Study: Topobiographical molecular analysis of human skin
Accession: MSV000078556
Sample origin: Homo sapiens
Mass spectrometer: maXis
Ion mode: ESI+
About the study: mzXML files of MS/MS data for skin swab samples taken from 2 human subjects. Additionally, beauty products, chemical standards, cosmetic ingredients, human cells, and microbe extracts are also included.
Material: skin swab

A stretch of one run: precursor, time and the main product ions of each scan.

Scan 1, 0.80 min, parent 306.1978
	89.9973=82
	101.0701=82
	122.0740=100
	127.1476=96
	129.0661=228
	132.1009=491
	147.0759=1000
	148.0775=82
	175.0712=812
	201.1230=189
	206.0542=89
	219.1348=793
	220.1395=117
	221.1375=93
	229.1254=89
	259.1502=107
	260.1071=89
	260.1737=117
	261.1706=85
	270.1457=117
	288.1540=135
	289.1746=110

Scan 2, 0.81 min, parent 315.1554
	105.0322=270
	106.0445=68
	108.0406=45
	115.8441=41
	122.9742=43
	137.1177=47
	140.9721=54
	149.0594=1000
	150.0637=214
	151.0690=41
	157.0862=80
	183.0591=56
	183.1125=80
	184.1168=56
	209.1223=43
	211.1100=76
	241.0907=52
	243.0986=47
	244.0885=54
	245.0026=47
	274.0238=43
	295.0494=43

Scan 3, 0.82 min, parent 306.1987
	102.0540=94
	113.0598=80
	123.0404=94
	129.0666=159
	132.1006=170
	133.1080=94
	147.0757=735
	148.0780=87
	157.0618=130
	175.0706=1000
	179.1020=83
	209.0821=83
	219.1323=797
	224.0674=91
	240.1347=83
	246.0527=101
	265.0280=101
	270.1476=130
	287.1286=98
	288.1544=185
	289.1620=123
	291.1588=91

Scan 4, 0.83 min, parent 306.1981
	102.0567=230
	105.0728=72
	129.0655=170
	132.1008=762
	147.0769=1000
	148.0789=109
	171.1041=80
	173.1271=109
	175.0712=997
	176.0718=115
	183.1132=75
	201.1251=233
	219.1342=747
	220.1344=193
	229.1185=118
	230.1228=80
	242.1500=112
	252.0806=75
	270.1450=95
	271.1398=115
	288.1560=244
	289.1550=103

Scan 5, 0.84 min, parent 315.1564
	105.0332=298
	106.0341=57
	112.9668=47
	122.9941=57
	135.1251=57
	137.0200=57
	149.0592=1000
	150.0273=61
	150.0642=121
	157.0809=54
	183.1096=54
	184.9904=54
	189.0336=61
	201.1180=45
	244.0731=61
	263.1539=54
	267.9915=64
	280.1336=54
	289.0658=54
	298.1417=54
	300.1501=54
	302.0822=50

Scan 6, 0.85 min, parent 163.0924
	105.0325=1000
	106.0361=151
	111.9799=73
	120.0788=67
	124.9667=53
	124.9867=56
	125.0378=56
	126.0381=70
	127.0740=129
	129.0899=59
	137.0390=53
	161.0682=53

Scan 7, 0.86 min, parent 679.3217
	163.0399=64
	173.0472=41
	181.0872=47
	242.8972=39
	246.0777=45
	255.1235=43
	330.0902=39
	337.1042=572
	338.1090=215
	359.6601=41
	365.1362=1000
	366.1387=295
	367.1416=82
	369.1297=41
	371.1533=51
	383.1386=43
	404.0954=39
	423.0748=41
	468.0783=39
	474.0336=51
	546.0605=39
	616.1315=41

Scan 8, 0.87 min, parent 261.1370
	118.0827=649
	126.9864=595
	128.0529=622
	132.0938=622
	138.9845=568
	144.0675=568
	152.0482=514
	191.0619=568
	194.0778=703
	197.1245=1000
	198.1318=595
	198.9135=622
	208.1059=676
	225.1274=514
	233.0975=541
	242.9779=676
	243.1321=433
	244.1353=568
	245.1772=703
	249.0360=676
	259.1119=568
	259.1361=405

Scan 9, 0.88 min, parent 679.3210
	105.0281=53
	214.1206=53
	267.9949=58
	278.1439=60
	280.9163=50
	312.7532=48
	337.1048=454
	338.1057=83
	339.1063=60
	349.3987=48
	363.2135=53
	364.0211=58
	365.1361=1000
	366.1388=195
	367.1411=80
	367.1689=100
	433.1128=58
	451.2408=50
	483.5749=68
	539.3121=50
	585.5128=58
	597.5929=58

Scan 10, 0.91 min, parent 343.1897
	77.8943=40
	104.8610=37
	105.0333=477
	106.0350=57
	109.0640=39
	116.0711=39
	119.9219=35
	159.9824=35
	163.0748=1000
	164.0787=143
	165.0811=34
	173.0942=47
	184.0696=34
	211.0619=34
	266.0874=35
	272.1690=39
	284.8791=35
	291.1919=39
	307.1905=39
	320.1843=40
	340.6996=47
	341.1876=44

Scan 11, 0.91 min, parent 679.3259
	105.0333=47
	129.0583=39
	139.0453=41
	150.0614=41
	204.0640=43
	209.0821=45
	237.0114=57
	237.0634=47
	309.9497=41
	315.9892=49
	327.9802=41
	337.1033=888
	337.1683=45
	338.1057=167
	353.0764=43
	365.1346=1000
	366.1377=299
	367.1374=108
	395.0692=47
	417.0679=41
	419.5160=47
	526.2230=41

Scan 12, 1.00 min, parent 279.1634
	87.0658=79
	91.0535=198
	96.0410=82
	97.9679=91
	99.0454=76
	114.0589=88
	116.0701=795
	118.0610=76
	119.0498=72
	123.0757=69
	136.0749=1000
	137.0804=82
	147.0411=135
	149.0226=167
	165.1326=94
	191.0544=107
	206.1656=79
	207.1405=85
	213.0453=76
	215.0933=85
	219.0573=170
	237.0658=76

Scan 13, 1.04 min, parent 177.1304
	95.0836=86
	97.0627=349
	98.0664=73
	99.0733=62
	101.0604=86
	106.9892=66
	123.0805=166
	124.9645=90
	125.0845=90
	130.9581=80
	135.9434=73
	138.0110=80
	138.0365=93
	141.0897=1000
	142.0939=194
	143.0954=73
	154.0603=90
	159.0936=48

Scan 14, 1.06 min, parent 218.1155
	105.0332=483
	107.0670=271
	111.0875=329
	117.0005=341
	118.0632=235
	128.0641=318
	138.0950=271
	144.0364=318
	145.0750=1000
	149.1033=259
	155.0693=259
	171.0624=247
	173.0849=282
	176.1077=259
	181.1247=247
	183.0974=259
	184.0451=294
	185.0147=306
	185.0769=294
	203.0201=435
	213.0801=271
	216.0918=294

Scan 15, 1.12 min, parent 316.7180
	105.0337=114
	113.0957=38
	114.1108=32
	135.1020=30
	141.0265=30
	149.0592=1000
	150.0618=135
	151.0661=41
	181.0765=32
	185.0066=35
	201.1490=36
	215.0233=33
	215.1400=38
	218.0809=41
	219.0759=41
	255.0060=33
	260.0602=47
	283.1835=40
	299.2242=32
	303.1302=33
	314.2316=35
	315.1963=33

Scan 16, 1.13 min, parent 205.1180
	91.0562=194
	97.0060=87
	104.0542=91
	105.0687=91
	117.0577=150
	122.9919=103
	127.0782=95
	130.0722=99
	141.0501=91
	141.0872=115
	142.0697=99
	143.0722=194
	144.0578=95
	144.0817=130
	145.9277=91
	146.0587=312
	157.0958=126
	160.0377=99
	171.1118=111
	186.0466=99
	187.0976=99
	188.0704=1000

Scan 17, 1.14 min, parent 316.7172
	102.0539=30
	105.0331=169
	106.0372=43
	129.1012=34
	130.0903=31
	130.1130=30
	148.9694=38
	149.0593=1000
	150.0607=71
	156.0956=31
	159.0332=31
	159.0808=45
	179.0674=30
	187.0639=28
	230.1500=28
	238.7625=33
	243.1389=31
	299.0487=31
	306.6819=30
	311.0604=44
	314.1611=30
	315.1345=55

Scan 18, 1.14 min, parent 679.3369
	144.0817=57
	196.0772=52
	241.1402=55
	261.1032=52
	272.9947=69
	273.8792=67
	313.1153=65
	313.1399=57
	337.1039=315
	338.1057=288
	339.1647=52
	340.1028=57
	365.1349=1000
	366.1394=198
	367.1477=99
	422.1019=52
	423.2383=52
	450.0587=55
	476.9948=65
	493.0385=55
	524.0315=52
	536.2593=52

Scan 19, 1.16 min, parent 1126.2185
	130.0609=46
	131.0674=43
	144.0854=89
	145.0835=52
	146.0591=275
	149.0305=44
	159.0918=46
	160.0946=46
	170.0628=43
	188.0707=896
	189.0736=113
	205.0960=1000
	206.0989=152
	517.0322=44
	557.5551=43
	565.9705=48
	677.9822=102
	726.0454=46
	789.9667=52
	922.0078=723
	923.0075=157
	924.0137=48

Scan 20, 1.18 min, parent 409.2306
	117.0552=151
	118.0653=293
	126.0449=71
	127.0693=58
	132.0799=157
	143.0709=184
	144.0818=179
	146.0588=268
	150.9763=56
	155.0602=58
	159.0950=83
	183.1884=61
	188.0701=935
	189.0753=157
	205.0969=1000
	206.1016=141
	207.0603=58
	224.0765=63
	225.1087=63
	279.0433=66
	361.1324=58
	407.1631=83

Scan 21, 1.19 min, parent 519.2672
	112.1189=32
	115.0026=30
	117.0683=48
	118.0648=95
	132.0813=67
	137.1807=29
	142.0640=78
	143.0729=56
	144.0810=82
	145.0891=29
	146.0602=558
	147.0601=107
	159.0901=102
	160.0966=39
	170.0567=73
	186.8774=30
	188.0699=1000
	189.0737=139
	205.0971=878
	206.0973=104
	330.0902=30
	337.1013=38

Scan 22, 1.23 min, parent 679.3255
	162.0614=53
	175.0697=63
	205.0964=69
	234.2554=58
	290.6841=58
	300.0399=58
	319.1677=66
	326.0495=63
	335.2186=58
	335.9319=56
	337.1040=582
	338.1075=103
	356.0080=53
	363.9375=56
	365.1340=1000
	366.1413=444
	456.0345=58
	459.0798=66
	485.0931=56
	487.5662=58
	571.0919=56
	587.0195=61

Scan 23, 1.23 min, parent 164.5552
	105.0331=1000
	121.0263=226
	125.9801=377
	129.0403=198
	132.0138=179
	133.0323=179
	144.0269=226
	145.9307=123
	146.0575=189
	148.0999=198
	150.0260=179
	153.0303=264
	163.0287=453

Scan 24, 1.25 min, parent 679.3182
	149.0596=46
	225.0388=44
	252.9527=41
	267.0842=44
	335.1962=46
	337.1051=484
	337.2098=41
	338.1055=133
	339.1114=44
	365.1342=1000
	366.1380=237
	366.1903=46
	367.1408=76
	402.0915=59
	427.2731=41
	466.1231=46
	466.1661=41
	475.1033=44
	480.8241=68
	590.0922=41
	600.6345=46

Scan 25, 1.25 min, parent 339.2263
	105.0275=47
	118.0651=109
	132.0774=85
	142.0576=51
	144.0806=96
	146.0571=114
	147.0612=47
	155.0664=56
	159.0934=56
	163.0809=51
	166.0909=47
	170.0634=47
	188.0685=350
	189.0717=87
	191.0867=60
	205.0971=345
	206.1000=53
	283.1702=49
	285.0906=47
	298.1555=49
	315.1699=62
	337.1045=1000

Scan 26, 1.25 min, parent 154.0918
	96.0313=74
	98.9728=71
	100.9922=65
	105.0365=56
	110.0734=74
	114.0429=77
	117.0892=185
	130.0632=59
	134.8318=59
	135.1008=1000
	136.1093=80
	136.9735=59
	147.0419=65
	152.1267=68

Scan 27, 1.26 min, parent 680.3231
	119.0852=52
	120.0810=48
	192.8858=48
	283.1201=50
	313.1155=52
	337.1056=749
	337.1927=54
	338.1032=195
	353.0767=54
	365.1350=1000
	366.1373=554
	367.1403=48
	368.1221=57
	369.1164=106
	377.0567=45
	413.3126=43
	440.1384=45
	453.1731=45
	486.0660=43
	529.0872=61
	567.5861=48
	677.3595=43

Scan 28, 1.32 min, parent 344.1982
	96.9982=50
	105.0331=279
	106.0346=38
	107.0427=35
	114.1045=32
	142.9598=33
	149.0645=38
	163.0758=1000
	164.0777=137
	185.9951=39
	208.0697=39
	209.0678=33
	223.0062=32
	244.0793=33
	277.0870=35
	292.0212=35
	311.0745=29
	313.0907=33
	321.2171=32
	327.3181=42
	335.7096=47
	338.0343=29

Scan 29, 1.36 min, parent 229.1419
	105.0315=211
	109.0993=89
	118.0861=300
	119.0896=82
	121.1050=89
	123.0779=79
	125.0578=82
	127.1179=93
	131.0901=82
	142.9598=79
	144.9541=89
	145.9229=79
	146.9551=100
	149.0607=257
	150.0612=79
	151.1098=125
	166.9911=82
	167.0682=82
	178.9955=86
	183.1123=1000
	184.1181=121
	215.0204=104

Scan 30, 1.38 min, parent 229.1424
	82.8890=69
	95.9669=58
	105.0346=122
	109.1117=64
	115.0537=69
	118.0868=243
	125.0934=61
	127.0513=72
	128.9476=69
	133.1057=66
	141.0359=61
	155.1200=113
	156.1055=66
	156.1254=61
	183.1127=1000
	184.1141=108
	195.1039=108
	208.0885=61
	211.0677=64
	211.1071=133
	212.1033=64
	227.1008=127
